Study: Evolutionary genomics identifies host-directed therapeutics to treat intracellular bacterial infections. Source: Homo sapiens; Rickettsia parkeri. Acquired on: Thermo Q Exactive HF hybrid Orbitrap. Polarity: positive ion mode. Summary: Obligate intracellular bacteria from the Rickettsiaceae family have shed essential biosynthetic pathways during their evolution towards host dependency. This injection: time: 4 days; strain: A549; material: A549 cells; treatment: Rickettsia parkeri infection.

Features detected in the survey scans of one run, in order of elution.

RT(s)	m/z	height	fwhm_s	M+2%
315	1580.173	1.7e6	3	-
315	760.534	1.7e6	4	-
315	1576.170	8.9e6	4	62
315	1456.036	6.5e6	5	-
315	599.504	5.1e6	3	-
315	1432.040	4.1e6	4	-
315	1506.052	2.4e6	2	-
315	728.559	2.1e6	4	-
315	1436.077	1.4e6	2	-
315	1487.089	1.3e6	3	-
315	1592.162	2.1e6	9	-
315	1406.026	2.0e6	7	-
315	757.595	1.8e6	3	-
316	653.551	2.1e6	4	-
316	1534.159	1.4e6	2	-
316	1526.149	1.0e7	12	-
316	836.607	9.7e6	11	-
316	1424.103	2.8e6	3	-
316	1508.122	2.6e6	4	-
316	1554.062	2.1e6	2	-
316	1539.194	1.8e6	4	-
316	1412.109	1.4e6	3	-
317	1537.192	5.1e6	5	-
317	1579.081	2.8e6	4	-
317	1407.027	2.5e6	6	-
317	704.557	8.9e6	4	-
317	1458.126	6.8e6	3	-
317	1408.115	6.6e6	3	-
317	1482.049	5.9e6	4	-
317	1469.157	3.2e6	2	-
317	736.528	3.0e6	6	-
317	808.540	2.0e6	5	-
317	550.491	1.9e6	3	-
317	339.289	1.0e6	7	-
318	863.565	7.7e6	4	19
318	1384.113	6.0e6	3	41
318	1506.138	4.7e6	8	-
318	1532.065	4.5e6	2	-
318	576.507	2.3e6	9	-
318	1462.124	6.9e6	6	-
318	1538.190	4.6e6	4	-
318	625.519	4.1e6	5	-
318	692.895	1.3e6	3	-
318	1438.122	8.9e6	3	-
318	695.568	8.6e6	5	-
318	1520.154	4.3e6	3	-
318	1445.166	4.3e6	4	-
318	1499.176	3.1e6	3	-
318	731.608	2.1e6	5	-
318	536.504	1.8e6	3	-
318	1564.170	1.3e6	4	-
318	738.539	1.2e6	4	-
319	1513.115	6.5e6	4	-
319	1493.134	5.8e6	5	-
319	784.499	4.0e6	4	-
320	1494.088	7.3e6	4	-
320	838.559	5.4e6	4	-
320	1410.123	3.9e6	6	-
320	1539.158	2.6e6	5	-
320	1441.085	2.3e6	3	-
320	626.523	1.6e6	3	-
320	755.581	1.5e6	3	-
320	1532.103	9.6e6	4	72
320	1514.059	6.3e6	3	-
320	1509.117	3.6e6	8	-
320	781.594	1.7e6	4	-
321	1506.084	9.6e6	3	68
321	1541.111	1.9e6	2	-
321	804.589	1.5e6	2	-
321	1465.147	9.2e6	3	-
321	1464.036	8.9e6	4	-
321	1496.040	5.6e6	3	60
321	1446.030	3.2e6	3	-
321	1558.154	3.2e6	3	-
321	757.593	2.1e6	11	-
321	1444.076	1.6e6	3	-
321	736.577	1.4e6	3	-
322	607.509	2.4e6	4	-
322	730.540	1.4e6	4	-
322	1466.088	1.1e7	3	46
322	1557.170	5.5e6	6	-
322	301.787	4.8e6	3	-
322	1520.100	3.5e6	3	-
322	1509.138	3.5e6	3	-
322	1456.069	3.0e6	3	-
322	702.588	1.5e6	2	-
322	1562.077	1.4e6	3	-
323	1527.157	8.5e6	13	-
323	1416.077	5.3e6	3	47
323	1482.087	4.7e6	3	-
323	1551.134	3.7e6	2	-
323	718.232	2.7e6	3	-
323	718.934	2.4e6	3	-
323	894.607	1.8e6	3	-
323	778.541	1.4e6	2	-
323	783.573	1.2e6	4	-
323	1559.125	4.1e6	4	-
323	717.467	3.5e6	3	-
323	719.637	3.2e6	2	-
323	740.557	2.0e6	5	-
323	1510.158	7.7e6	6	-
323	1432.109	6.1e6	3	-
323	1556.168	5.7e6	7	-
323	728.522	3.2e6	4	-
323	717.638	2.8e6	3	-
323	709.539	1.6e6	6	-
323	720.659	1.1e6	3	-
324	822.599	7.0e6	11	-
324	802.559	3.2e6	7	-
324	506.493	2.3e6	2	-
324	1442.093	1.4e6	3	-
324	1461.146	7.9e6	9	-
325	1537.177	1.0e7	4	-
325	1540.174	6.3e6	5	-
325	1579.186	6.1e6	5	-
325	705.562	3.7e6	4	-
325	524.504	2.9e6	4	-
325	1516.166	4.2e6	4	-
325	840.574	4.0e6	4	-
325	1558.161	2.4e6	3	-
325	813.610	7.8e6	6	-
325	915.596	2.0e6	5	-
326	1536.175	9.3e6	4	-
326	704.558	8.8e6	5	-
326	1578.182	5.6e6	5	-
326	1541.172	5.5e6	4	-
326	768.974	2.1e6	4	-
327	226.647	2.7e6	6	-
327	341.305	1.3e6	4	-
327	1562.188	4.8e6	3	50
327	655.566	2.4e6	7	-
327	990.701	2.2e6	4	-
327	226.654	2.0e6	6	-
327	226.904	1.5e6	5	-
327	910.618	3.2e6	5	-
327	806.605	2.6e6	5	-
327	1466.163	1.9e6	6	-
327	976.684	1.9e6	4	-
328	934.631	2.9e6	9	-
328	862.623	1.4e6	3	-
328	226.899	1.4e6	4	-
328	1460.141	8.4e6	9	-
328	719.937	2.5e6	3	-
328	718.267	1.7e6	6	-
328	886.632	1.6e6	6	-
328	804.589	1.5e6	2	-
329	754.575	8.8e6	5	-
329	1539.191	6.5e6	3	-
329	717.467	3.4e6	4	-
329	1564.087	2.0e6	4	-
329	1392.081	3.9e6	3	-
329	1492.158	3.5e6	4	-
330	740.555	2.8e6	3	-
330	894.606	2.5e6	4	-
330	577.518	1.4e6	5	-
330	692.523	3.5e6	7	-
330	1517.172	3.4e6	5	-
330	718.899	2.6e6	3	-
330	533.493	1.5e6	3	-
331	704.522	6.3e6	5	-
331	1553.171	5.3e6	3	-
331	1449.158	2.5e6	5	-
331	777.559	2.3e6	5	-
331	776.627	1.4e6	4	-
331	711.569	1.3e6	4	-
331	1398.033	6.3e6	3	36
331	840.576	5.5e6	6	-
331	1496.111	3.0e6	2	-
332	780.589	9.6e6	5	-
332	1489.177	7.9e6	6	-
332	1568.161	4.3e6	5	-
332	825.646	2.9e6	5	-
332	364.261	2.2e6	4	-
332	583.508	9.3e6	5	-
332	815.564	8.0e6	5	-
332	1466.062	4.0e6	4	-
332	361.273	2.2e6	4	-
332	1538.077	2.2e6	2	-
332	502.293	1.8e6	4	-
332	1522.132	1.7e6	2	-
332	1425.050	1.4e6	4	-
332	1581.196	1.3e6	3	-
332	1534.119	8.5e6	4	-
332	301.787	5.0e6	2	-
332	1408.074	3.6e6	3	-
332	484.282	3.5e6	4	-
332	1493.112	3.2e6	4	-
332	793.556	3.1e6	13	-
332	821.674	2.0e6	2	-
332	725.631	2.0e6	3	-
333	735.698	3.7e6	3	-
333	734.211	5.3e6	4	-
333	1194.818	3.5e6	3	-
333	1527.150	3.0e6	3	-
334	1424.047	2.5e6	3	-
334	1474.061	1.0e7	4	50
334	818.605	8.6e6	6	-
334	605.550	5.3e6	17	-
334	734.949	4.0e6	2	-
334	865.582	3.8e6	5	-
